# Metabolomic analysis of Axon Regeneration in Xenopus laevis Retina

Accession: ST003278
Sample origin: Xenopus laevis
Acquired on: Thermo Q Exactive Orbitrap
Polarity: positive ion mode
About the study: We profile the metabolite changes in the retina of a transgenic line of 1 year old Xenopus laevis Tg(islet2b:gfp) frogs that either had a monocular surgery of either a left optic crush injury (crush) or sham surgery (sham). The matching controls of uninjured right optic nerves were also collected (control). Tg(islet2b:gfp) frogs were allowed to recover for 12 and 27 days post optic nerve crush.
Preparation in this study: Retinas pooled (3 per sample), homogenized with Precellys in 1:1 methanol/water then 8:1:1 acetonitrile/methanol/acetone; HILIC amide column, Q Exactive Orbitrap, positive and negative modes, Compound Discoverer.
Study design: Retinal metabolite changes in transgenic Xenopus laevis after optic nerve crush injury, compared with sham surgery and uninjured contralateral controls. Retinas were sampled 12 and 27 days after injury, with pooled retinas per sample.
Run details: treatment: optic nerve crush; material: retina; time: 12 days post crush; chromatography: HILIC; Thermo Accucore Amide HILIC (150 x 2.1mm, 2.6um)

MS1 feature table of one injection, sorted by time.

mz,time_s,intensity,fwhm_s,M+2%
669.417,855,1.9e5,4,-
188.164,855,1.9e5,3,-
242.284,855,1.9e5,7,-
407.049,855,1.9e5,4,-
371.240,855,1.9e5,3,-
327.250,855,1.9e5,9,-
165.139,855,1.9e5,9,-
368.264,855,1.9e5,4,-
428.336,855,1.9e5,3,-
252.217,855,1.8e5,4,-
172.169,855,1.8e5,9,-
120.081,855,1.8e5,9,-
368.177,855,1.8e5,4,-
428.213,855,1.8e5,4,-
512.415,855,1.8e5,4,-
421.047,855,1.8e5,3,-
231.120,855,1.8e5,4,-
368.352,855,1.7e5,5,-
238.201,855,1.7e5,3,-
384.295,855,1.7e5,4,-
713.443,855,1.7e5,4,-
310.222,855,1.7e5,4,-
239.148,855,1.7e5,4,-
268.175,855,1.7e5,5,-
106.087,855,1.6e5,4,-
452.321,855,1.6e5,4,-
355.281,855,1.6e5,5,-
169.133,855,1.6e5,5,-
614.483,855,1.5e5,4,-
441.176,855,1.5e5,3,-
176.143,855,1.5e5,9,-
272.294,855,1.5e5,9,-
126.128,855,1.5e5,4,-
600.467,855,1.5e5,4,-
128.143,855,1.5e5,3,-
408.368,855,1.4e5,4,-
570.457,855,1.4e5,5,-
556.441,855,1.4e5,4,-
329.172,855,1.4e5,8,-
158.117,855,1.4e5,10,-
242.248,855,1.4e5,10,-
420.331,855,1.4e5,5,-
362.926,855,1.4e5,7,-
286.310,855,1.4e5,4,-
457.132,855,1.3e5,4,-
226.165,855,1.3e5,4,-
526.430,855,1.3e5,4,-
326.378,855,1.3e5,9,-
458.347,855,1.3e5,4,-
252.180,855,1.3e5,5,-
310.274,855,1.3e5,10,-
339.129,855,1.3e5,4,-
293.108,855,1.3e5,3,-
270.242,855,1.3e5,7,-
658.509,855,1.2e5,5,-
155.118,855,1.2e5,9,-
722.503,855,1.2e5,4,-
129.102,855,1.2e5,5,-
259.115,855,1.2e5,9,-
214.216,855,1.2e5,8,-
169.160,855,1.2e5,9,-
264.195,855,1.2e5,4,-
338.253,855,1.2e5,3,-
403.081,855,1.2e5,3,-
303.141,855,1.2e5,7,-
394.352,855,1.2e5,4,-
162.128,855,1.2e5,10,-
405.260,855,1.2e5,9,-
161.107,855,1.2e5,5,-
597.131,855,1.2e5,4,-
482.404,855,1.1e5,4,-
197.165,855,1.1e5,5,-
705.134,855,1.1e5,4,-
468.389,855,1.1e5,5,-
431.224,855,1.1e5,4,-
328.321,855,1.1e5,9,-
587.116,855,1.1e5,5,-
380.336,855,1.1e5,6,-
513.356,855,1.1e5,4,-
254.159,855,1.1e5,5,-
307.078,855,1.0e5,5,-
131.064,855,1.0e5,6,-
169.170,855,1.0e5,10,-
569.313,855,1.0e5,4,-
322.258,855,1.0e5,7,-
185.159,855,1.0e5,9,-
438.378,855,1.0e5,4,-
212.201,855,1.0e5,4,-
564.395,855,1.0e5,5,-
744.652,855,1.0e5,5,-
702.535,855,1.0e5,4,-
541.261,855,1.0e5,9,-
457.276,855,1.0e5,5,-
221.186,855,1.0e5,9,-
340.146,855,1.0e5,5,-
571.121,855,9.9e4,9,-
840.566,855,9.4e4,4,-
424.362,855,9.3e4,4,-
527.080,855,9.3e4,5,-
608.384,855,9.3e4,4,-
655.381,855,9.2e4,9,-
611.355,855,9.1e4,8,-
168.113,855,9.1e4,10,-
312.237,855,9.0e4,4,-
280.211,855,9.0e4,5,-
644.493,855,9.0e4,5,-
429.404,855,9.0e4,4,-
507.328,855,8.9e4,4,-
317.193,855,8.9e4,10,-
550.627,855,8.8e4,4,-
339.120,855,8.6e4,3,-
314.269,855,8.5e4,5,-
766.530,855,8.3e4,5,-
179.154,855,8.0e4,4,-
331.209,859,1.4e6,6,-
139.123,859,1.3e6,6,-
196.206,859,1.2e6,8,-
217.105,859,1.2e6,6,-
296.243,859,1.1e6,6,-
182.190,859,1.1e6,9,-
103.095,859,1.0e6,5,-
300.326,859,1.0e6,6,-
167.154,859,1.0e6,6,-
360.362,859,8.4e5,6,-
313.198,859,8.4e5,6,-
337.146,859,8.1e5,5,-
141.139,859,8.1e5,6,-
79.990,859,8.1e5,3,-
153.139,859,8.1e5,6,-
215.125,859,8.0e5,6,-
100.113,859,7.5e5,5,-
305.157,859,7.3e5,6,-
95.061,859,7.2e5,4,-
119.118,859,7.1e5,6,-
193.133,859,6.6e5,6,-
127.123,859,6.4e5,6,-
557.179,859,6.3e5,6,-
296.295,859,6.2e5,6,-
371.092,859,6.1e5,6,-
251.185,859,6.0e5,6,-
116.107,859,6.0e5,6,-
114.128,859,5.9e5,6,-
261.131,859,5.8e5,6,-
155.144,859,5.7e5,6,-
97.076,859,5.6e5,6,-
349.183,859,5.4e5,8,-
387.087,859,5.4e5,6,-
114.111,859,5.3e5,6,-
105.104,859,5.1e5,5,-
278.067,859,4.9e5,6,-
391.193,859,4.8e5,6,-
354.285,859,4.8e5,6,-
328.233,859,4.3e5,6,-
350.166,859,4.3e5,6,-
81.045,859,4.1e5,5,-
160.133,859,4.1e5,6,-
123.079,859,3.9e5,5,-
372.259,859,3.8e5,5,-
597.339,859,3.8e5,6,-
495.090,859,3.8e5,6,-
155.154,859,3.6e5,6,-
173.078,859,3.6e5,6,-
641.366,859,3.4e5,6,-
108.058,859,3.4e5,6,-
403.193,859,3.4e5,6,-
493.313,859,3.3e5,6,-
94.066,859,3.2e5,6,-
101.108,859,3.2e5,5,-
212.149,859,3.1e5,6,-
365.157,859,3.1e5,6,-
409.183,859,3.0e5,6,-
150.128,859,2.9e5,4,-
322.135,859,2.9e5,5,-
277.077,859,2.8e5,5,-
318.279,859,2.8e5,6,-
537.339,859,2.5e5,9,-
129.139,859,2.5e5,6,-
195.123,859,2.4e5,6,-
380.213,859,2.4e5,5,-
685.392,859,2.4e5,6,-
108.081,859,2.4e5,6,-
233.078,859,2.3e5,4,-
157.170,859,2.2e5,8,-
625.391,859,2.2e5,9,-
511.085,859,2.2e5,6,-
90.092,859,2.2e5,6,-
329.193,859,2.2e5,6,-
255.156,859,2.1e5,6,-
71.074,859,2.1e5,5,-
453.209,859,2.1e5,6,-
188.164,859,2.1e5,4,-
321.131,859,2.0e5,6,-
348.326,859,2.0e5,5,-
289.141,859,2.0e5,6,-
122.097,859,2.0e5,4,-
144.138,859,1.9e5,6,-
729.418,859,1.8e5,6,-
449.287,859,1.8e5,5,-
202.180,859,1.7e5,5,-
106.065,859,1.7e5,7,-
389.250,859,1.7e5,6,-
259.151,859,1.6e5,4,-
375.162,859,1.6e5,5,-
217.078,859,1.6e5,5,-
128.143,859,1.6e5,5,-
371.240,859,1.5e5,8,-
309.227,859,1.5e5,8,-
117.102,859,1.5e5,6,-
293.045,859,1.5e5,9,-
294.227,859,1.5e5,6,-
320.294,859,1.4e5,8,-
158.964,859,1.4e5,8,-
270.315,859,1.3e5,5,-
604.441,859,1.3e5,9,-
200.201,859,1.3e5,10,-
141.102,859,1.3e5,6,-
99.092,859,1.3e5,6,-
87.094,859,1.3e5,5,-
130.123,859,1.3e5,4,-
294.939,859,1.2e5,8,-
497.236,859,1.2e5,5,-
228.268,859,1.2e5,5,-
394.352,859,1.2e5,5,-
181.170,859,1.2e5,9,-
81.988,859,1.1e5,7,-
178.123,859,1.1e5,6,-
239.149,859,1.1e5,8,-
290.167,859,1.1e5,6,-
460.311,859,1.1e5,9,-
231.120,859,1.1e5,5,-
172.133,859,1.1e5,4,-
233.201,859,1.1e5,10,-
336.310,859,1.1e5,6,-
208.133,859,1.0e5,10,-
338.166,859,1.0e5,5,-
773.444,859,1.0e5,9,-
421.048,859,1.0e5,6,-
164.143,859,9.8e4,10,-
339.120,859,9.7e4,6,-
507.329,859,9.1e4,5,-
268.263,859,8.9e4,9,-
582.369,859,8.9e4,5,-
441.176,859,8.5e4,8,-
126.128,859,8.2e4,5,-
368.177,859,8.2e4,5,-
648.467,859,8.2e4,9,-
91.055,859,8.1e4,5,-
797.545,859,8.0e4,5,-
597.131,859,7.9e4,6,-
264.195,859,7.6e4,5,-
106.087,859,7.6e4,5,-
240.180,860,8.5e5,6,-
389.177,860,8.2e5,8,-
336.274,860,5.7e5,6,-
278.232,860,1.3e5,6,-
79.990,861,1.2e6,3,-
118.123,861,9.2e5,6,-
104.109,861,8.3e5,5,-
268.212,861,5.3e5,6,-
118.086,861,4.5e5,6,-
346.310,861,4.2e5,6,-
312.289,861,3.6e5,6,-
205.191,861,3.3e5,6,-
183.162,861,3.1e5,6,-
553.313,861,2.9e5,6,-
271.151,861,2.9e5,6,-
630.268,861,2.8e5,6,-
405.053,861,2.7e5,6,37
250.201,861,2.4e5,6,-
158.154,861,2.4e5,6,-
342.101,861,2.3e5,6,-
222.170,861,2.3e5,6,-
479.095,861,2.1e5,6,-
174.149,861,2.0e5,4,-
116.144,861,2.0e5,10,-
350.326,861,1.9e5,6,-
174.185,861,1.7e5,6,-
373.219,861,1.6e5,6,-
193.181,861,1.5e5,7,-
368.425,861,1.4e5,6,-
374.341,861,1.3e5,6,-
345.231,861,1.3e5,6,-
282.227,861,1.2e5,5,-
122.073,861,1.2e5,9,-
85.077,861,1.2e5,6,-
228.232,861,1.2e5,6,-
294.279,861,1.2e5,10,-
315.177,861,1.1e5,6,-
301.205,861,1.0e5,5,-
322.295,861,1.0e5,6,-
339.129,861,9.7e4,5,-
171.149,861,8.9e4,3,-
74.099,861,8.9e4,6,-
202.144,861,8.8e4,5,-
356.315,861,8.8e4,6,-
382.193,861,8.4e4,6,-
713.444,864,9.9e4,9,-
114.066,864,9.3e4,4,-
384.295,864,9.0e4,9,-
644.493,864,7.9e4,4,-
353.145,869,1.3e6,4,-
125.107,869,1.2e6,4,-
132.102,869,1.2e6,3,-
277.114,869,7.7e5,3,-
296.243,869,7.1e5,4,-
105.111,869,6.6e5,4,-
139.123,869,6.4e5,4,-
240.180,869,5.6e5,4,-
130.159,869,5.3e5,4,-
203.175,869,5.3e5,3,-
141.138,869,4.0e5,3,-
153.138,869,3.7e5,4,-
337.146,869,3.3e5,3,-
284.206,869,3.2e5,4,-
336.274,869,3.2e5,4,-
391.193,869,3.1e5,4,-
193.133,869,3.0e5,3,-
215.125,869,2.9e5,3,-
557.179,869,2.9e5,4,-
251.185,869,2.8e5,3,-
268.211,869,2.7e5,4,-
350.166,869,2.7e5,3,-
127.123,869,2.6e5,3,-
354.284,869,2.6e5,4,-
328.232,869,2.5e5,4,-
114.128,869,2.4e5,4,-
119.118,869,2.2e5,3,-
387.087,869,2.2e5,3,-
173.078,869,2.0e5,4,-
495.090,869,1.8e5,3,-
155.144,869,1.7e5,3,-
212.149,869,1.6e5,4,-
160.133,869,1.6e5,4,-
277.077,869,1.5e5,3,-
155.154,869,1.5e5,3,-
630.268,869,1.5e5,4,-
118.086,869,1.4e5,3,-
250.201,869,1.4e5,4,-
365.157,869,1.4e5,3,-
226.951,869,1.4e5,3,-
380.213,869,1.3e5,4,-
255.156,869,1.2e5,3,-
205.191,869,1.2e5,4,-
157.170,869,1.2e5,4,-
195.123,869,1.2e5,4,-
312.289,869,1.1e5,3,-
342.101,869,1.1e5,3,-
183.162,869,1.1e5,4,-
408.244,869,1.1e5,4,-
375.161,869,1.1e5,4,-
361.365,869,1.1e5,3,-
278.232,869,1.0e5,4,-
472.363,869,9.9e4,4,-
158.154,869,9.4e4,3,-
233.078,869,8.4e4,3,-
479.095,869,8.3e4,3,-
291.216,869,8.2e4,4,-
144.138,869,7.9e4,3,-
290.166,869,7.8e4,3,-
371.240,869,7.7e4,3,-
102.128,870,1.3e6,3,-
87.100,870,1.2e6,3,-
75.100,870,1.1e6,3,-
298.310,870,9.2e5,3,-
83.061,870,6.8e5,3,-
304.299,870,6.7e5,3,-
103.095,870,4.4e5,3,-
97.076,870,3.6e5,4,-
167.154,870,3.6e5,3,-
118.123,870,3.2e5,3,-
100.113,870,3.1e5,3,-
89.116,870,2.8e5,3,-
101.108,870,2.2e5,3,-
597.339,870,2.1e5,3,-
296.294,870,2.1e5,3,-
123.079,870,1.9e5,3,-
81.045,870,1.8e5,3,-
346.310,870,1.8e5,3,-
553.313,870,1.7e5,3,-
94.066,870,1.6e5,4,-
685.392,870,1.4e5,3,-
301.075,870,1.4e5,3,-
409.183,870,1.3e5,3,-
106.112,870,1.3e5,4,-
278.067,870,1.3e5,3,-
90.092,870,1.2e5,3,-
283.319,870,1.2e5,3,-
329.193,870,1.2e5,3,-
405.053,870,1.1e5,3,-
257.303,870,1.0e5,3,-
321.131,870,1.0e5,3,-
318.279,870,1.0e5,3,-
330.315,870,9.6e4,4,-
150.128,870,9.4e4,3,-
342.336,870,9.2e4,3,-
79.990,874,4.4e5,4,-
448.362,874,1.5e5,12,-
106.086,874,1.1e5,6,-
87.704,874,9.1e4,13,-
87.702,874,9.0e4,9,-
